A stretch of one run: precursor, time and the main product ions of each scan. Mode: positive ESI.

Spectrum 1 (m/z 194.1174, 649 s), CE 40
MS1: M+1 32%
'194.1171' '100';
'176.1059' '6';
'162.0918' '3';
'148.1117' '7';
'135.0439' '85';
'124.0751' '4';
'107.0495' '13';
'105.0703' '3';
'58.0660' '22'

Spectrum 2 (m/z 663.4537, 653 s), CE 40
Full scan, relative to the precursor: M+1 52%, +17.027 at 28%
'663.4554' '12';
'607.3896' '56';
'551.3278' '69';
'495.2641' '60';
'439.2020' '70';
'383.1396' '65';
'327.0774' '100';
'251.0466' '13';
'147.1167' '7';
'57.0708' '39'

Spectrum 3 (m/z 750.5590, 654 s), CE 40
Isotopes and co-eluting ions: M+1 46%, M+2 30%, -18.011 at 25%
'184.0730' '4';
'88.1125' '100'

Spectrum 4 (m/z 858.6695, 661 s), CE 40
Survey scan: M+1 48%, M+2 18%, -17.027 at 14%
'800.6169' '10';
'675.5306' '4';
'630.5508' '6';
'184.0729' '100';
'124.9999' '16';
'98.9844' '3';
'88.1126' '4';
'86.0969' '29';
'71.0736' '4';
'60.0815' '3'

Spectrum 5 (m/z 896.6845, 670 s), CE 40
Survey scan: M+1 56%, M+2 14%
'838.6315' '12';
'184.0731' '100';
'124.9999' '18';
'104.1075' '2';
'98.9846' '3';
'86.0970' '29';
'71.0736' '3'

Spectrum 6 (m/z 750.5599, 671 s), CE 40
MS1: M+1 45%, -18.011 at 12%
'88.1126' '100'

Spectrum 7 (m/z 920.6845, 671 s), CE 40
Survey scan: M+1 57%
'862.6299' '13';
'184.0731' '100';
'124.9998' '22';
'104.1072' '3';
'98.9846' '2';
'86.0970' '32';
'71.0736' '3'

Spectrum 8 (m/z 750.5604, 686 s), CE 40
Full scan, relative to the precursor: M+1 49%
'88.1126' '100'

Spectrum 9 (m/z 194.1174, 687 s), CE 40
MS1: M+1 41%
'194.1172' '100';
'149.0596' '5';
'148.1115' '5';
'135.0439' '78';
'134.0963' '3';
'107.0492' '12';
'73.1024' '3';
'72.0019' '3';
'58.0660' '21'

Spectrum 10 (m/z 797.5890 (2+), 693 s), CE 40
'810.5923' '18';
'784.5806' '14';
'751.5252' '7';
'738.5167' '18';
'725.5121' '6';
'656.5702' '33';
'185.0762' '11';
'184.0731' '100';
'146.9817' '13';
'124.9998' '14'

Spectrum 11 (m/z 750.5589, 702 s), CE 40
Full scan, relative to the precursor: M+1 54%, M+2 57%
'707.4965' '6';
'164.0078' '11';
'120.9661' '8';
'95.0860' '4';
'93.0703' '3';
'88.1126' '100';
'81.0703' '4';
'79.0548' '2';
'67.0548' '5'

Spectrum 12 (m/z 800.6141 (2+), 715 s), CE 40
'811.6040' '2';
'800.6178' '18';
'184.0731' '100';
'125.0000' '18'

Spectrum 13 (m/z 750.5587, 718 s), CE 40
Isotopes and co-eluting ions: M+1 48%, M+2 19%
'164.0083' '2';
'88.1126' '100'

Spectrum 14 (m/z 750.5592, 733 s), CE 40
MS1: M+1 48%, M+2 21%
'88.1126' '100'

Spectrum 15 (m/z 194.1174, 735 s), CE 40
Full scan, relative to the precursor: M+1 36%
'194.1172' '100';
'152.0705' '4';
'149.0589' '4';
'148.1117' '6';
'135.0439' '77';
'134.0964' '3';
'133.0645' '3';
'107.0495' '14';
'91.9356' '3';
'58.0660' '17'

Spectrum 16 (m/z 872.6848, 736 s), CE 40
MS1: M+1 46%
'855.3907' '3';
'814.6253' '17';
'460.4391' '3';
'290.3438' '3';
'184.0731' '100';
'146.9828' '3';
'124.9998' '26';
'98.9846' '3';
'86.0970' '34';
'71.0738' '6'

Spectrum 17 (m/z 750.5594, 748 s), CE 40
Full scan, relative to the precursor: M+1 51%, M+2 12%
'88.1126' '100'

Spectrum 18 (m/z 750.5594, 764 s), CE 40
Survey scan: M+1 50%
'88.1126' '100'

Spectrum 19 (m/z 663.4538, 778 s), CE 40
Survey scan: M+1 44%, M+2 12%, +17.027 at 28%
'663.4540' '9';
'607.3911' '52';
'551.3274' '61';
'495.2629' '54';
'439.2021' '63';
'383.1396' '72';
'327.0773' '100';
'251.0470' '12';
'67.0551' '8';
'57.0708' '39'

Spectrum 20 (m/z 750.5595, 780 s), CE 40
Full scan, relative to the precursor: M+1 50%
'88.1126' '100'

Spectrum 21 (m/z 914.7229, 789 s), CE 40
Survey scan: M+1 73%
'731.6447' '2';
'730.7047' '2';
'360.1082' '3';
'211.1987' '3';
'184.0731' '8';
'140.8562' '2';
'102.1281' '2';
'100.0373' '2';
'88.1126' '100';
'86.0969' '3'

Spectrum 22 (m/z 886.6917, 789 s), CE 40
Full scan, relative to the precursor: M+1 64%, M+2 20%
'841.4445' '46';
'725.8740' '47';
'705.5234' '50';
'557.9145' '42';
'474.3538' '42';
'203.9155' '45';
'184.0737' '100';
'91.0546' '48';
'88.1125' '74';
'86.0970' '68'

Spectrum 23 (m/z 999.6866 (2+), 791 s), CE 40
'999.6777' '100';
'485.2847' '11';
'368.3518' '45';
'311.2939' '41';
'285.1805' '21';
'284.1850' '10';
'216.1223' '28';
'202.1072' '73';
'166.1582' '11';
'145.0486' '29'

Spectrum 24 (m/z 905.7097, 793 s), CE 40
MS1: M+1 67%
'663.5706' '4';
'420.3222' '9';
'385.2720' '32';
'184.0727' '10';
'124.9998' '4';
'102.1281' '100';
'91.0547' '5';
'86.0969' '5';
'79.0548' '3';
'67.0550' '4'

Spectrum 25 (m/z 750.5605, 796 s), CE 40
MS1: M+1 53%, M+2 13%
'185.0768' '3';
'184.0731' '14';
'125.0000' '3';
'88.1126' '100';
'86.0970' '4'

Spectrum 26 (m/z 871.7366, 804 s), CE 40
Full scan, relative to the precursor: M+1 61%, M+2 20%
'813.6797' '3';
'184.0730' '100';
'124.9998' '19';
'104.1071' '2';
'98.9845' '4';
'86.0969' '26';
'71.0734' '3'

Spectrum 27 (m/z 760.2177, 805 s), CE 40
'301.0582' '5';
'299.0608' '9';
'184.0730' '100';
'167.0552' '6';
'149.0447' '7';
'124.9998' '19';
'91.0579' '13';
'86.0969' '26';
'73.0474' '13';
'60.0816' '5'

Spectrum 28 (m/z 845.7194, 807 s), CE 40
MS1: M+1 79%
'184.0730' '100';
'124.9998' '19';
'104.1070' '2';
'98.9847' '3';
'86.0969' '26';
'71.0735' '4';
'60.0816' '4'

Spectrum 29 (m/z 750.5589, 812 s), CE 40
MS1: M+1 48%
'88.1126' '100'

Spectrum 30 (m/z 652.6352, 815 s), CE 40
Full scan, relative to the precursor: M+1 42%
'88.1126' '43';
'59.0612' '100'

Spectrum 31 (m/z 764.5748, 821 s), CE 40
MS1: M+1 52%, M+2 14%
'102.1280' '100';
'60.0816' '9'

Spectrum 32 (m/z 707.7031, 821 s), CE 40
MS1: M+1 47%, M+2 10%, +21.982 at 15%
'602.5864' '3';
'262.2522' '10';
'88.1126' '100'

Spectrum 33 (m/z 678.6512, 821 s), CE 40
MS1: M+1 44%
'88.1126' '3';
'59.0612' '100'

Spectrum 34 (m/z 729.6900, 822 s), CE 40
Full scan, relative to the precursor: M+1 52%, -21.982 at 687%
'588.5750' '9';
'578.5814' '3';
'97.1015' '3';
'88.1126' '100';
'83.0858' '3';
'81.0704' '5';
'69.0706' '4';
'60.0817' '3';
'59.0614' '3';
'55.0549' '3'

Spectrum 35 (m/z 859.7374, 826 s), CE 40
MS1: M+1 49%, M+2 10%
'386.2759' '5';
'385.2731' '3';
'184.0730' '100';
'124.9998' '17';
'98.9845' '3';
'86.0969' '25';
'79.0546' '2';
'71.0736' '3';
'67.0549' '3';
'60.0815' '5'

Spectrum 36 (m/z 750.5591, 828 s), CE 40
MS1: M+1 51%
'88.1126' '100'

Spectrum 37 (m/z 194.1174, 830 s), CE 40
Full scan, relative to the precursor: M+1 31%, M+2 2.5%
'194.1170' '100';
'176.1069' '11';
'152.0711' '6';
'149.0596' '7';
'148.1122' '9';
'135.0439' '67';
'134.0961' '6';
'121.0083' '4';
'107.0494' '12';
'58.0660' '18'

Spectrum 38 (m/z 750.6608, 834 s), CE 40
'88.1126' '100'

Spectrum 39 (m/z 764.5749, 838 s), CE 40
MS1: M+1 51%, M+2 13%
'102.1280' '100';
'60.0816' '9'

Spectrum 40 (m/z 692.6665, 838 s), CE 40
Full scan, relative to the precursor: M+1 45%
'102.1283' '3';
'88.1127' '2';
'59.0612' '100'

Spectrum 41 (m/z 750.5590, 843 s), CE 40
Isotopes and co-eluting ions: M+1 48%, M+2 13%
'88.1125' '100'

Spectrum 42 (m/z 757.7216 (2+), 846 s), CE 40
'670.6154' '48';
'646.0166' '30';
'606.0126' '34';
'503.1038' '30';
'484.3716' '29';
'429.0903' '42';
'355.0686' '30';
'299.0608' '65';
'287.9955' '30';
'184.0729' '100'

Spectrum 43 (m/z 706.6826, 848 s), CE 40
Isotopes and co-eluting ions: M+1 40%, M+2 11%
'59.0612' '100'

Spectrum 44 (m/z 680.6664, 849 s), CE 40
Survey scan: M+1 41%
'88.1126' '22';
'59.0612' '100'

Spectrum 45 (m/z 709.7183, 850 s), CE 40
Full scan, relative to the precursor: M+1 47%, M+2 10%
'604.6014' '4';
'264.2679' '10';
'88.1125' '100'

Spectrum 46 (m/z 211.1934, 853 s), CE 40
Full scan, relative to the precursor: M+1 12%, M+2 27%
'151.1116' '5';
'140.1259' '2';
'88.1126' '100'

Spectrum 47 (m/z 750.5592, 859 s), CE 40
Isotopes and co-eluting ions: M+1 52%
'88.1125' '100';
'60.0816' '14'

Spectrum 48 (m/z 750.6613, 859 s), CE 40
'88.1126' '100';
'60.0816' '20';
'59.0613' '2'

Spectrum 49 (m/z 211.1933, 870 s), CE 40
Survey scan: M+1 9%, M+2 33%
'151.1112' '3';
'123.0800' '3';
'88.1126' '100'

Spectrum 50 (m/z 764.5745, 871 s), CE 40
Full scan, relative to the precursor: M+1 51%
'102.1280' '100';
'88.1126' '3';
'60.0816' '11'

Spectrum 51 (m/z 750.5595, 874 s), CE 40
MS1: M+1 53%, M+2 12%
'88.1126' '100'

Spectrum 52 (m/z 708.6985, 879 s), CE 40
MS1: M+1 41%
'88.1124' '2';
'59.0612' '100'

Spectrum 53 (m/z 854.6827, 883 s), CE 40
'88.1125' '4';
'60.0816' '100'

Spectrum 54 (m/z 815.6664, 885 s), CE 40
'198.0837' '3';
'197.0804' '5';
'184.0730' '100';
'124.9998' '20';
'98.9845' '4';
'95.0858' '2';
'86.0969' '30';
'81.0704' '4';
'71.0737' '3';
'60.0816' '4'

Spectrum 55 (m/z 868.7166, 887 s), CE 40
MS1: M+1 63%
'74.0971' '100'

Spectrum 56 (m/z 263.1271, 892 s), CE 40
'263.1262' '48';
'257.2934' '48';
'156.0041' '50';
'120.0818' '38';
'95.0861' '60';
'87.0446' '69';
'81.0704' '87';
'79.9175' '36';
'79.0542' '59';
'67.0549' '100'

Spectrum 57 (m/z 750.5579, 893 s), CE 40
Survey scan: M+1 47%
'88.1126' '100';
'81.0703' '2'

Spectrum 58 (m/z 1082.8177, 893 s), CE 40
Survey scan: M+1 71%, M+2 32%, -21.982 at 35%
'788.4730' '56';
'420.8858' '51';
'202.1080' '84';
'129.1550' '55';
'102.0915' '67';
'88.1127' '95';
'84.0813' '100';
'81.0703' '73'

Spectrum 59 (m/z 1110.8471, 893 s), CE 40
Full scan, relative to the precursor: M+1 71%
'1102.0535' '3';
'969.1629' '3';
'780.7469' '3';
'586.7772' '3';
'542.0359' '3';
'364.2884' '2';
'337.2172' '3';
'239.0615' '3';
'211.2148' '4';
'88.1126' '100'

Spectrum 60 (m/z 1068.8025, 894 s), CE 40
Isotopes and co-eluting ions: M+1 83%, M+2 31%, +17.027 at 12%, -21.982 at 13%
'752.3033' '69';
'748.9351' '65';
'344.3985' '66';
'306.1408' '57';
'246.8832' '62';
'209.9206' '63';
'184.0737' '100';
'102.1280' '96';
'95.0857' '61';
'88.1126' '94'

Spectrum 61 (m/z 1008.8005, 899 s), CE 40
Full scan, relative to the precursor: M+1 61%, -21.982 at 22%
'420.9002' '32';
'308.8216' '28';
'285.0780' '31';
'171.0954' '26';
'154.8078' '31';
'122.9296' '31';
'88.1126' '100'

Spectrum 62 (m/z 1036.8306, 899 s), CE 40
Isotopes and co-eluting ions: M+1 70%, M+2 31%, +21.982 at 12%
'88.1125' '100'

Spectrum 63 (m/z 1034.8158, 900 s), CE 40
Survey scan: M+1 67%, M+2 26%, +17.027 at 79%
'717.7830' '45';
'602.8751' '53';
'579.5211' '100';
'460.5463' '51';
'310.3099' '99';
'266.9575' '43';
'186.9388' '45';
'95.0863' '60';
'88.1125' '94';
'81.0704' '46'

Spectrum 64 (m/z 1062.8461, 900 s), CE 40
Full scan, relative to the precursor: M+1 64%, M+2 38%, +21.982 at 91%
'900.1133' '6';
'577.5183' '6';
'435.2908' '5';
'121.9583' '5';
'118.8887' '4';
'110.1210' '4';
'88.1126' '100'

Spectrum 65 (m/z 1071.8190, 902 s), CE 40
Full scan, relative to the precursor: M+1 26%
'596.4554' '49';
'312.6027' '39';
'238.6474' '40';
'217.1990' '41';
'208.5005' '38';
'96.5805' '100'

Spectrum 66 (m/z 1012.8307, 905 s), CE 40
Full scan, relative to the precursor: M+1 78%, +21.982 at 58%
'88.1125' '100'

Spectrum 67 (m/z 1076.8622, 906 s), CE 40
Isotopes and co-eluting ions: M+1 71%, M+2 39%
'102.1280' '100';
'85.1017' '19'

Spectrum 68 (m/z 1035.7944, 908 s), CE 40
'628.5402' '100';
'627.5319' '81';
'622.9723' '33';
'295.1349' '31';
'189.8565' '30';
'88.1126' '87';
'81.0704' '34'

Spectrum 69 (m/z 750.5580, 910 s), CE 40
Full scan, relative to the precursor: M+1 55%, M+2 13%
'88.1126' '100'

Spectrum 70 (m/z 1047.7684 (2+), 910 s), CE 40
'1047.7716' '74';
'623.4949' '12';
'341.3234' '16';
'340.3200' '100';
'285.1813' '11';
'284.2657' '16';
'284.1843' '11';
'283.2627' '85';
'202.1070' '62';
'145.0492' '28'

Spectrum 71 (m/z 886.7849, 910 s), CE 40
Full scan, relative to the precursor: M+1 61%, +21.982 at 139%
'88.1126' '100';
'71.0863' '3'

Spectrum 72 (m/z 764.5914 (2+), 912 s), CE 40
'1106.7764' '14';
'764.5905' '93';
'453.8413' '15';
'341.3235' '26';
'340.3202' '100';
'284.2659' '18';
'283.2625' '95';
'202.1071' '48';
'145.0494' '26';
'123.1169' '31'

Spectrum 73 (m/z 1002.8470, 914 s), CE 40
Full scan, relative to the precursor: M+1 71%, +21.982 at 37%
'102.1281' '100';
'85.1018' '20'

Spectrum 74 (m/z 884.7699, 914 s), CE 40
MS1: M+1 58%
'762.3921' '48';
'564.6105' '45';
'262.2525' '63';
'184.0731' '89';
'119.0857' '67';
'95.0858' '74';
'91.0549' '58';
'88.1128' '61';
'81.0705' '79';
'67.0550' '100'

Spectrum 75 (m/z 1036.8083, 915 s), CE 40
'507.7390' '35';
'179.8173' '39';
'88.1126' '100';
'74.0971' '72'

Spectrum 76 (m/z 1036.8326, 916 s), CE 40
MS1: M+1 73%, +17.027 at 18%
'933.6066' '44';
'779.6357' '41';
'308.3682' '31';
'213.0678' '47';
'183.9648' '37';
'88.1125' '100';
'74.0971' '57'

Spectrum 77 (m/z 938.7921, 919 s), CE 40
'88.1126' '100'

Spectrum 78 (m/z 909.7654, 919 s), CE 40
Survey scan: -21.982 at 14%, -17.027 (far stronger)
'855.7520' '49';
'668.6575' '40';
'535.0081' '35';
'530.6317' '37';
'273.7237' '39';
'95.0857' '77';
'93.0701' '40';
'88.1125' '96';
'81.0702' '100';
'67.0548' '71'

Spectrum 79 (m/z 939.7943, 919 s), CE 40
'89.1158' '8';
'88.1126' '100'

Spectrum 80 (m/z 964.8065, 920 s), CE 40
'88.1126' '100'

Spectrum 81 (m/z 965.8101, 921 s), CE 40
'89.1158' '9';
'88.1126' '100'

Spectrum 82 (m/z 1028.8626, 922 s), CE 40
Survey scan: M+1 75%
'184.0732' '2';
'102.1280' '100';
'85.1017' '19'

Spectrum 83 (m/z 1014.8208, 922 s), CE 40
'88.1126' '100'

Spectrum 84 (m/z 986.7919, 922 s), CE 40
'789.2546' '19';
'635.9182' '23';
'563.1929' '21';
'533.0454' '21';
'244.2473' '20';
'182.0434' '20';
'155.8010' '20';
'88.1126' '100';
'78.9432' '17'

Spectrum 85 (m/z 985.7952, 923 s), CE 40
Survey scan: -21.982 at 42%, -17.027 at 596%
'234.2785' '41';
'217.8833' '38';
'192.9462' '40';
'102.1275' '50';
'95.0861' '44';
'91.0890' '43';
'91.0548' '92';
'88.1128' '65';
'81.0704' '100';
'79.0547' '47'

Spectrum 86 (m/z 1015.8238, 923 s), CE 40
'89.1159' '8';
'88.1126' '100'

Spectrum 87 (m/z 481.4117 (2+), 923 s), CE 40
'540.4243' '18';
'481.4115' '94';
'340.3221' '51';
'283.2627' '62';
'197.0806' '100';
'123.1168' '38';
'102.0918' '35';
'95.0861' '21';
'84.0816' '15';
'81.0706' '34'

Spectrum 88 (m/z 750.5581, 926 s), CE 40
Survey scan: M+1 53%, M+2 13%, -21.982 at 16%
'88.1126' '100'

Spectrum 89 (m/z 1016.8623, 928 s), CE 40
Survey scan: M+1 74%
'88.1126' '100'

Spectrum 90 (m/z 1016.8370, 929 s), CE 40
'88.1126' '100'

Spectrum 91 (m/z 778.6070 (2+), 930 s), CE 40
'778.6046' '100';
'369.3548' '9';
'368.3513' '41';
'341.3231' '8';
'340.3201' '41';
'311.2935' '36';
'283.2623' '38';
'202.1069' '38';
'145.0493' '21';
'123.1168' '23'

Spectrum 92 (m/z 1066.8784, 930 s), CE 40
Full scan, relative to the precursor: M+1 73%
'88.1125' '100'

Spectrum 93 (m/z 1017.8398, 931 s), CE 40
'102.1281' '4';
'89.1158' '9';
'88.1126' '100'

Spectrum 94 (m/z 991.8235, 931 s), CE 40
'89.1158' '8';
'88.1126' '100'

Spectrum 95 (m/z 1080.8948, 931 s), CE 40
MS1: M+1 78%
'102.1280' '100';
'85.1017' '15'

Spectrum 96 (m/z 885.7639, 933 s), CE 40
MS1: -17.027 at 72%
'548.5770' '37';
'149.1334' '35';
'119.0859' '41';
'95.0857' '60';
'93.0701' '42';
'91.0547' '68';
'88.1126' '70';
'81.0703' '100';
'79.0548' '48';
'67.0550' '45'

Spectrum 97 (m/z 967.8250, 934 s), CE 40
'89.1157' '9';
'88.1126' '100'

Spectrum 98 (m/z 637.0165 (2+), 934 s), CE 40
'851.6316' '7';
'637.0167' '100';
'368.3512' '23';
'340.3200' '24';
'311.2935' '20';
'283.2623' '21';
'202.1069' '12';
'145.0492' '7';
'123.1168' '14';
'102.0916' '33'

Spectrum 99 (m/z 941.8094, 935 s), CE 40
'89.1157' '9';
'88.1126' '100'

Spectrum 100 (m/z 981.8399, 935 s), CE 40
'103.1311' '10';
'102.1280' '100';
'85.1017' '14'

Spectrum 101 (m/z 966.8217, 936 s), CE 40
'88.1126' '100'

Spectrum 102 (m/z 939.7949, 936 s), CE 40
'844.6456' '34';
'750.0630' '35';
'409.7006' '35';
'297.9860' '28';
'284.8970' '37';
'262.2534' '38';
'257.9050' '30';
'252.2268' '28';
'93.0698' '30';
'88.1125' '100'

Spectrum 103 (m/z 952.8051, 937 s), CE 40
'95.0860' '3';
'91.0547' '2';
'81.0704' '3';
'79.0548' '2';
'74.0971' '100';
'67.0549' '4'

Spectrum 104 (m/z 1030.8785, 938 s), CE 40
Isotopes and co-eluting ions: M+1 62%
'102.1280' '100';
'85.1017' '15'

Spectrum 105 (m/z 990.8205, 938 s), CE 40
'88.1125' '100'

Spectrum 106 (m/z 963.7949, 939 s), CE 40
'650.9017' '49';
'647.0546' '44';
'335.6538' '41';
'315.6753' '47';
'280.0992' '41';
'105.0704' '45';
'89.1155' '46';
'88.1122' '100';
'75.9095' '40'

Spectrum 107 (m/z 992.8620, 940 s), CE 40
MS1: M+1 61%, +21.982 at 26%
'992.8547' '2';
'88.1126' '100';
'71.0862' '2'

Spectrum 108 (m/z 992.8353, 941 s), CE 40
'102.1281' '4';
'102.0917' '4';
'88.1126' '100';
'71.0862' '2'

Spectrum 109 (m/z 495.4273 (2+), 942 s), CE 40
'540.4245' '7';
'495.4268' '100';
'368.3515' '24';
'340.3202' '26';
'311.2935' '29';
'283.2624' '31';
'123.1169' '25';
'102.0917' '43';
'84.0813' '15';
'81.0705' '22'

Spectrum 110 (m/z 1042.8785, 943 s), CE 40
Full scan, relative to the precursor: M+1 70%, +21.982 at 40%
'184.0727' '6';
'88.1126' '100';
'86.0970' '2'

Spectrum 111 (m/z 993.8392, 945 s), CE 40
'89.1157' '9';
'88.1126' '100'

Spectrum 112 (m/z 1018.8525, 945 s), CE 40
'88.1126' '100'

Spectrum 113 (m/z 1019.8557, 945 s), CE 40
'89.1157' '8';
'88.1126' '100'

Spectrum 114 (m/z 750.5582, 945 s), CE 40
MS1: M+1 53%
'88.1126' '100'

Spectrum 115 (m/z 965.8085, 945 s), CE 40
'951.0107' '39';
'834.8339' '30';
'616.9869' '27';
'253.8443' '26';
'83.0864' '26';
'74.0970' '100'

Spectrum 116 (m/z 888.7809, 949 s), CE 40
'464.5323' '62';
'452.4707' '57';
'133.1010' '51';
'111.0928' '52';
'95.0858' '73';
'88.1128' '57';
'82.0652' '47';
'81.0705' '100';
'74.0972' '60';
'67.0550' '97'

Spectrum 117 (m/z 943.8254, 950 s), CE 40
'89.1158' '9';
'88.1126' '100'

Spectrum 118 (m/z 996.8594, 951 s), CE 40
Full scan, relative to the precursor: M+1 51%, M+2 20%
'116.1435' '3';
'116.1071' '100';
'99.0808' '8';
'88.1126' '9'

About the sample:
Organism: Mus musculus
MS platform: Thermo Q Exactive Plus Orbitrap
Study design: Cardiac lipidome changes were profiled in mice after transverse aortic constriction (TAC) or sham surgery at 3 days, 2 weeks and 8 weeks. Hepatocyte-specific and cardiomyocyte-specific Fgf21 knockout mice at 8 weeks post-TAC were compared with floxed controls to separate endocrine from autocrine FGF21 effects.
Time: 2 weeks post-surgery
Treatment: sham surgery (control)
Method: positive ion mode, reversed phase C18
Material: heart
Genotype: Fgf21 floxed control (wild type)
Title: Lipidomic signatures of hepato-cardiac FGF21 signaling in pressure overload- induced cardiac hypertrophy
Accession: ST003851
